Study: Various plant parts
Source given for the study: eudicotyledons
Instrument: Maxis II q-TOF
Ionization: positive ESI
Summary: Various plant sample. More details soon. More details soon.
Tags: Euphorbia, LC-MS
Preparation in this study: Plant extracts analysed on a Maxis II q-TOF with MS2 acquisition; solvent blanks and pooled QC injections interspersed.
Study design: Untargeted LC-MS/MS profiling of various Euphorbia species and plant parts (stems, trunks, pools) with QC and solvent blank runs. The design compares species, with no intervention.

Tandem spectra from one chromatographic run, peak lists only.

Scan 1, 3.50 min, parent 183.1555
72.081 82
72.937 28
90.946 13
97.969 44
113.963 35
130.970 11
131.970 22
141.960 100
156.139 97
159.969 83

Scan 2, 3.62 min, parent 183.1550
72.079 20
90.945 7
113.963 20
125.962 9
136.954 8
141.958 52
142.957 8
156.138 100
159.969 27
183.152 37

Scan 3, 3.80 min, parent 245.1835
71.083 16
73.035 18
99.009 14
115.039 100
133.045 16
134.054 18
156.997 15
208.939 16
226.179 42
228.208 15

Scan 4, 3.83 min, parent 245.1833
114.143 14
115.039 100
116.043 10
122.933 12
144.991 12
173.058 11
185.037 12
191.182 12
204.998 13
205.126 12

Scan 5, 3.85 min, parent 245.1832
95.087 9
104.010 10
115.037 100
140.939 10
175.088 8
183.135 10
185.034 7
191.179 7
209.083 8
221.987 8

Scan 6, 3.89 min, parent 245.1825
73.029 28
107.090 12
115.039 100
116.043 9
116.923 14
138.135 12
169.086 18
170.092 12
214.041 15
216.960 10

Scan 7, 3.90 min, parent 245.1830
72.940 8
79.055 9
99.047 8
109.105 9
111.080 7
115.039 100
131.073 8
133.049 18
191.181 14
193.091 8

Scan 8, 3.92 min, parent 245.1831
73.013 7
73.029 47
115.039 100
125.067 7
133.050 55
134.056 7
198.138 7
202.982 9
226.186 13
227.195 17

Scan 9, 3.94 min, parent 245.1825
113.135 12
115.038 100
116.046 8
123.156 7
129.094 7
133.050 12
151.074 7
151.125 7
181.153 7
203.133 7

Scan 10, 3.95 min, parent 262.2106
73.028 15
113.135 8
115.038 100
116.041 7
133.048 79
134.052 6
169.084 5
245.175 7

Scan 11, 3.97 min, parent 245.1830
73.029 38
81.073 18
115.039 100
125.101 18
133.054 58
155.066 18
189.145 13
201.096 14
201.163 14
227.197 14

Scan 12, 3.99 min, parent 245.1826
71.086 21
97.098 13
109.063 13
115.037 100
133.050 56
144.998 14
152.151 12
153.087 15
183.100 12
186.997 14

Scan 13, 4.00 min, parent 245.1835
73.027 55
99.043 15
115.039 100
133.047 44
165.161 12
187.106 12
190.172 12
195.004 15
202.043 12
209.149 12

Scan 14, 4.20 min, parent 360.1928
105.033 11
163.076 100
164.078 12

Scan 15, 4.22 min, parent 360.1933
105.033 13
163.076 100
164.079 10

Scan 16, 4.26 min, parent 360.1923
105.033 12
163.076 100
164.079 11

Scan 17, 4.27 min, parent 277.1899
105.070 25
149.021 26
159.118 23
161.096 46
177.124 18
183.116 30
221.119 98
233.132 35
235.169 100
236.173 20

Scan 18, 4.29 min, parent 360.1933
105.033 12
163.075 100
164.079 12

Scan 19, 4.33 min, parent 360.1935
105.033 13
163.076 100
164.079 13

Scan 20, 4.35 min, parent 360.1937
105.033 10
163.076 100
164.080 10

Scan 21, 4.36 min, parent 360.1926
105.033 11
163.075 100
164.079 12

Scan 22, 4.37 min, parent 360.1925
105.033 13
163.076 100
164.080 14

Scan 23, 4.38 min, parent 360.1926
105.033 12
163.075 100
164.079 12

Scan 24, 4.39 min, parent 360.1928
105.033 12
163.075 100
164.078 12

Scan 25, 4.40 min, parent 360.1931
105.033 10
163.076 100
164.078 12

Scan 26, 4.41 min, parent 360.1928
105.033 15
163.076 100
164.078 10

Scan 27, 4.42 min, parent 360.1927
105.032 11
163.076 100
164.079 13

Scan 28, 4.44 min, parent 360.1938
105.033 11
163.075 100
164.079 13

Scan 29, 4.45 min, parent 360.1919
105.033 11
163.076 100
164.078 14

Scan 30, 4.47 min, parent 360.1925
105.033 13
163.075 100
164.079 11

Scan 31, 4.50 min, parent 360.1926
105.032 16
163.075 100
164.079 11

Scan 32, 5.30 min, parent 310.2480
107.048 22
149.060 29
181.087 100
182.090 8
237.150 20
293.172 6

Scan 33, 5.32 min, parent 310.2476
107.049 23
149.060 34
181.087 100
182.091 9
237.149 19

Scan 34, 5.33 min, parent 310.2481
107.048 28
149.060 42
150.065 4
181.086 100
182.090 10
237.148 20

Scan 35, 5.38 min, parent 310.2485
107.048 23
149.060 42
150.063 4
181.087 100
182.088 10
237.149 23

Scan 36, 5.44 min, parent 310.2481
107.049 23
149.060 40
181.087 100
182.089 10
237.149 20

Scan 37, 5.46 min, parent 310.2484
107.049 26
149.060 41
181.086 100
182.089 12
237.149 19

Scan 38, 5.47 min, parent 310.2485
107.049 28
149.059 41
181.086 100
182.088 10
237.149 21

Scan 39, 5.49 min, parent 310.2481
107.049 28
149.060 35
150.064 4
181.086 100
182.089 10
237.150 20

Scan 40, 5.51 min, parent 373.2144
189.091 26
199.115 15
267.172 14
277.159 16
295.169 62
296.172 22
313.178 100
313.215 15
314.183 20
315.194 36

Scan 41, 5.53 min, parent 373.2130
161.096 15
189.094 18
225.125 11
267.175 11
277.161 12
295.169 79
296.172 16
313.180 100
314.185 18
315.194 44

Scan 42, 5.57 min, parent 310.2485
107.048 21
149.060 37
181.087 100
182.089 13
237.149 19

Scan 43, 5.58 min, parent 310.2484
107.049 24
149.060 36
181.087 100
182.089 10
237.149 22

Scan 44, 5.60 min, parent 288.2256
99.044 100
100.046 5

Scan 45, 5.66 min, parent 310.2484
107.049 27
149.060 42
181.087 100
182.090 13
237.149 21

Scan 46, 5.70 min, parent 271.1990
83.018 6
99.043 100
100.052 11
141.053 8
150.938 13
168.948 24
174.990 10
193.006 6
210.968 64
212.965 7

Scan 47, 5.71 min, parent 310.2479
107.048 24
149.059 34
181.086 100
182.089 6
237.150 19

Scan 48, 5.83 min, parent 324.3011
81.069 30
83.086 18
95.085 31
109.100 33
161.134 21
175.147 19
263.236 31
306.276 56
307.215 19
307.266 100

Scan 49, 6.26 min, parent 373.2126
137.100 9
161.100 13
182.119 100
183.122 20
189.091 18
277.158 12
295.168 54
296.176 15
313.180 94
314.183 32

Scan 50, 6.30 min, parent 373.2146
155.108 10
161.096 12
182.119 76
189.090 23
253.126 10
267.176 13
295.170 68
296.174 10
313.180 100
314.183 24

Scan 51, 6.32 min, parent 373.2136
161.095 11
182.118 57
183.121 11
189.093 11
267.176 12
277.158 14
295.169 52
296.174 11
313.180 100
314.182 23

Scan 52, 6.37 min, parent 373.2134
161.095 9
182.117 26
189.090 16
211.115 7
267.174 10
277.159 8
295.168 47
296.174 10
313.180 100
314.184 18

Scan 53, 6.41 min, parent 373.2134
161.095 11
182.118 22
185.081 10
189.092 18
267.176 10
277.159 12
295.170 42
296.173 13
313.180 100
314.181 24

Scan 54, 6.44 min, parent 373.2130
159.080 9
161.096 14
182.118 27
189.090 13
199.113 9
267.174 10
295.169 53
296.171 11
313.180 100
314.183 21

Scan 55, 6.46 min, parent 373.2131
161.096 16
182.118 39
189.092 17
253.121 11
267.173 14
277.162 13
295.170 54
296.171 8
313.179 100
314.182 20

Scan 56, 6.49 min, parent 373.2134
161.096 16
182.118 31
189.090 16
200.129 8
267.175 11
277.159 9
295.170 58
296.174 9
313.180 100
314.183 24

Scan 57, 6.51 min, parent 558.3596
151.112 39
267.172 8
277.158 10
295.170 100
296.174 22
313.180 82
314.185 17
355.190 10
373.201 47
374.204 14

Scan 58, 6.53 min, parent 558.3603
151.112 32
277.159 11
295.170 100
296.171 15
313.180 86
314.183 16
337.180 7
355.191 10
373.201 44
374.201 12

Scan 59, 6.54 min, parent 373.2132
161.096 15
182.118 32
189.092 18
200.129 27
267.175 12
277.156 10
295.170 56
296.174 13
313.181 100
314.182 25

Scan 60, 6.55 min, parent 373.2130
155.108 11
182.117 49
189.093 18
200.128 47
201.128 9
267.173 12
277.159 17
295.169 55
313.180 100
314.183 19

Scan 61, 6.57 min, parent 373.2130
164.107 30
182.118 84
189.091 20
200.128 74
201.133 18
242.141 23
295.169 56
312.250 18
313.180 100
314.183 21

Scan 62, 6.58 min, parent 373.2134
136.110 17
155.108 25
164.107 24
182.118 100
183.120 22
200.129 97
242.139 24
295.170 31
313.180 71
314.181 15

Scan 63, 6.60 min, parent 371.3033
136.113 25
155.107 20
164.107 22
182.118 100
183.119 14
200.128 99
242.138 31
295.167 13
312.256 13
313.178 31

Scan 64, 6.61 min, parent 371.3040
136.112 15
155.107 22
164.107 29
182.118 94
200.129 100
201.131 13
242.138 36
269.225 14
312.252 13
313.179 24

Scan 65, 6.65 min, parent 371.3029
136.112 18
155.107 20
164.108 27
182.118 94
183.120 13
200.128 100
201.132 15
242.141 34
295.172 14
313.178 29

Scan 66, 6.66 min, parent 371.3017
136.112 17
155.107 20
164.108 26
182.119 100
183.121 12
200.129 100
201.131 15
242.138 35
312.254 14
313.181 20

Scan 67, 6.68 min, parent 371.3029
136.112 20
155.106 20
164.107 24
182.118 100
200.129 83
201.131 9
242.140 26
295.171 13
312.253 17
313.180 23

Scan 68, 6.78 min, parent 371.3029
136.112 18
155.107 20
164.107 25
182.118 100
183.121 16
200.129 91
201.132 11
242.140 33
312.253 19
313.179 15

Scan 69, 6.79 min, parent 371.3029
136.112 12
155.107 20
164.108 23
182.118 100
200.129 100
201.132 12
242.141 32
295.170 12
312.254 15
313.180 19

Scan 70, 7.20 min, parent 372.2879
165.090 10
183.102 100
184.105 9
201.112 10
243.127 9
295.170 12
295.224 6
313.180 10
355.249 7

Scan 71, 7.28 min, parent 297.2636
150.091 100
151.093 13
168.102 46
169.109 6

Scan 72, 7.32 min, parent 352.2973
141.090 14
149.133 8
151.099 13
189.165 24
225.167 9
243.174 19
277.215 13
285.223 21
317.248 100
318.254 21

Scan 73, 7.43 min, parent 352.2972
141.091 26
149.133 17
189.166 23
193.159 12
225.163 11
243.175 22
277.216 18
285.222 30
317.248 100
318.253 26

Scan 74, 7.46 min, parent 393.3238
89.062 14
133.085 27
149.023 21
151.100 7
195.123 100
196.124 5
286.909 5
317.250 11
377.329 11
391.314 4

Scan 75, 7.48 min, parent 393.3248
89.059 22
133.085 23
149.023 19
151.094 5
167.031 4
195.123 100
196.127 12
317.243 10
377.323 17
391.303 5

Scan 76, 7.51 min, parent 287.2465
80.948 49
81.068 54
97.064 80
119.084 63
133.101 65
135.115 54
161.131 68
189.166 100
213.165 74
269.226 95

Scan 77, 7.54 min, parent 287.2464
95.083 24
121.099 33
123.117 27
133.103 30
161.133 74
175.151 25
189.163 100
213.163 25
269.229 99
270.233 29

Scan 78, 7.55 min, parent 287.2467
81.068 43
119.084 47
123.115 54
133.101 39
147.116 42
161.133 92
187.144 38
189.163 96
269.228 100
270.228 35

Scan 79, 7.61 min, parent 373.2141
159.080 8
161.096 11
189.092 17
199.113 7
267.173 11
277.161 9
295.169 53
296.171 12
313.180 100
314.183 20

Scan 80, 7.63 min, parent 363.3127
97.064 34
123.112 45
151.102 44
153.127 24
163.070 25
189.166 60
251.045 69
269.232 89
273.155 27
287.237 100

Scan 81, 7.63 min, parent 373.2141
161.096 15
189.092 21
253.122 8
267.176 14
277.159 10
285.185 8
295.169 54
296.172 11
313.180 100
314.184 20

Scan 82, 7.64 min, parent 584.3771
107.049 16
177.127 42
277.158 9
295.170 100
296.173 19
313.180 93
314.183 24
355.190 10
373.200 45
374.203 12

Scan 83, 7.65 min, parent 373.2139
161.096 15
189.091 16
227.143 8
267.174 13
277.158 10
285.186 8
295.169 50
296.172 12
313.180 100
314.184 24

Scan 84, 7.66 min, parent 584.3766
107.048 16
177.127 50
277.160 11
295.170 90
296.173 22
313.179 100
314.182 21
355.190 9
373.201 49
374.204 12

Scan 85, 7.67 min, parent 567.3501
107.048 17
177.128 28
277.159 12
295.168 88
296.172 18
313.179 100
314.184 24
355.190 17
373.199 40
374.205 12

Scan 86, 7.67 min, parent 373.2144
161.096 14
189.091 18
199.111 7
253.123 7
267.175 13
277.159 12
295.169 55
296.173 12
313.180 100
314.183 23

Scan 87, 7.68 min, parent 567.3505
107.049 13
121.101 10
177.128 37
277.159 15
295.169 79
296.172 21
313.179 100
314.184 20
355.188 15
373.199 43

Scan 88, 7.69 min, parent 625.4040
177.125 100
183.117 19
253.118 27
277.168 21
295.170 85
337.175 27
338.173 32
339.181 64
357.184 70
417.212 46

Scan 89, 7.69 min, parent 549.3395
107.049 32
177.128 94
178.132 16
183.117 7
267.179 6
277.158 9
295.169 100
296.173 26
313.179 44
314.182 14

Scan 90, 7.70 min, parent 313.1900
119.085 46
121.100 100
135.080 36
159.083 45
161.096 41
201.128 33
225.128 57
267.174 91
277.154 34
295.172 76

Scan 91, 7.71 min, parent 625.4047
121.098 18
177.129 100
239.103 16
295.167 55
313.179 21
338.179 45
339.173 68
356.192 22
357.183 74
417.215 18

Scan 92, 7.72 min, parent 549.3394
83.086 5
107.049 34
177.128 100
178.130 14
183.119 5
277.158 8
295.169 87
296.172 22
313.179 50
314.181 11

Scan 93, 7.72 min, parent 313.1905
119.088 44
121.100 72
159.082 38
173.094 37
187.109 30
199.114 31
225.126 44
267.173 80
271.133 30
295.168 100

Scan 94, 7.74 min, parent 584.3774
107.049 18
177.128 54
277.158 13
295.170 96
296.172 23
313.180 100
314.183 23
355.190 11
373.201 48
374.204 12

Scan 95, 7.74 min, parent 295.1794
135.082 56
161.097 48
199.112 49
225.127 100
235.146 62
249.128 41
249.167 42
251.148 66
267.176 65
277.161 65

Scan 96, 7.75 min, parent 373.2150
161.096 15
189.091 17
253.123 8
267.175 14
277.158 12
285.185 7
295.170 57
296.173 12
313.181 100
314.183 24

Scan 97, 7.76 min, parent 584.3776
107.048 17
177.127 57
277.158 12
295.170 99
296.173 24
313.180 100
314.183 21
355.189 10
373.201 52
374.204 13

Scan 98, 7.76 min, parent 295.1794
161.094 19
183.115 25
207.118 22
225.127 100
237.123 20
249.163 21
251.138 28
259.154 15
265.156 21
277.162 62

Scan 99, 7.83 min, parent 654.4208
88.075 100
89.080 4
177.127 14
295.170 15
313.181 11
373.200 9

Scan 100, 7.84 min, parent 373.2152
161.097 15
189.092 17
253.123 8
267.175 14
277.160 12
285.185 8
295.170 56
296.173 14
313.181 100
314.184 24

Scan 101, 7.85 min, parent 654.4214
88.075 100
177.127 8
295.169 17
296.176 4
313.180 14
373.198 7

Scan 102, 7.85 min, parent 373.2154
161.097 15
189.092 17
253.123 8
267.175 13
277.159 12
285.185 8
295.170 56
296.173 13
313.181 100
314.184 22

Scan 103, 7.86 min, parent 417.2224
233.101 18
267.175 18
277.157 18
295.168 91
296.171 19
339.177 21
356.193 26
357.187 100
358.188 16
359.183 22

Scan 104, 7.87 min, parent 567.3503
107.049 12
177.127 31
277.159 11
295.170 74
296.173 17
313.181 100
314.184 21
337.179 13
355.191 17
373.201 42

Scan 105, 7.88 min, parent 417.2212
233.101 14
267.174 17
277.159 17
295.169 94
296.173 19
339.178 19
356.186 20
357.188 100
358.195 18
359.184 20

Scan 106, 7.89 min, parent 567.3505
107.049 15
177.128 31
277.159 12
295.170 78
296.172 17
313.180 100
314.184 22
337.180 15
355.190 17
373.202 46

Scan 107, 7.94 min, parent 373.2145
161.096 14
189.092 16
253.122 8
267.176 15
277.159 11
285.186 7
295.171 59
296.173 11
313.181 100
314.184 24

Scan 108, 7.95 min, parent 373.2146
161.096 12
189.091 17
253.123 7
267.175 13
277.160 11
285.185 6
295.170 55
296.173 12
313.181 100
314.184 24

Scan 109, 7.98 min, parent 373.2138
161.096 12
189.091 17
227.143 8
253.123 8
267.175 14
277.158 10
295.170 55
296.172 13
313.180 100
314.183 25

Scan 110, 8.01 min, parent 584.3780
107.049 17
177.128 47
277.158 10
295.169 100
296.173 21
313.180 73
314.184 12
337.179 8
373.201 37
374.202 9

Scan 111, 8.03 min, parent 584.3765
107.048 17
177.127 49
277.159 11
295.169 100
296.172 24
313.180 69
314.182 15
355.189 7
373.201 37
374.204 10

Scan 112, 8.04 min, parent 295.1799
167.074 20
169.100 27
209.099 31
221.131 25
223.115 23
235.112 19
251.147 22
265.157 50
267.173 36
277.159 100

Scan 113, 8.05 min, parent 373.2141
161.096 12
189.091 17
253.123 8
267.175 11
277.159 10
285.185 8
295.169 55
296.172 11
313.180 100
314.184 24

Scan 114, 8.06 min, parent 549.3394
107.049 36
177.127 81
178.130 17
277.159 11
295.169 100
296.173 26
313.180 37
314.184 11

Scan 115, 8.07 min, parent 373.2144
161.097 14
189.091 16
227.143 7
267.175 13
277.160 10
285.183 7
295.169 55
296.173 12
313.180 100
314.184 22

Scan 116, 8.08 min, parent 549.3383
107.048 27
177.127 65
178.133 12
183.118 7
277.158 7
295.169 100
296.174 16
313.180 39
313.217 5
314.184 8

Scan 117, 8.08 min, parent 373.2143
161.096 14
189.091 15
227.143 7
253.122 8
267.174 12
277.159 10
295.169 54
296.172 13
313.180 100
314.184 22

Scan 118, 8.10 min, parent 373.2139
161.096 12
189.090 17
199.113 7
267.175 13
277.159 10
285.185 7
295.169 62
296.172 11
313.180 100
314.182 22
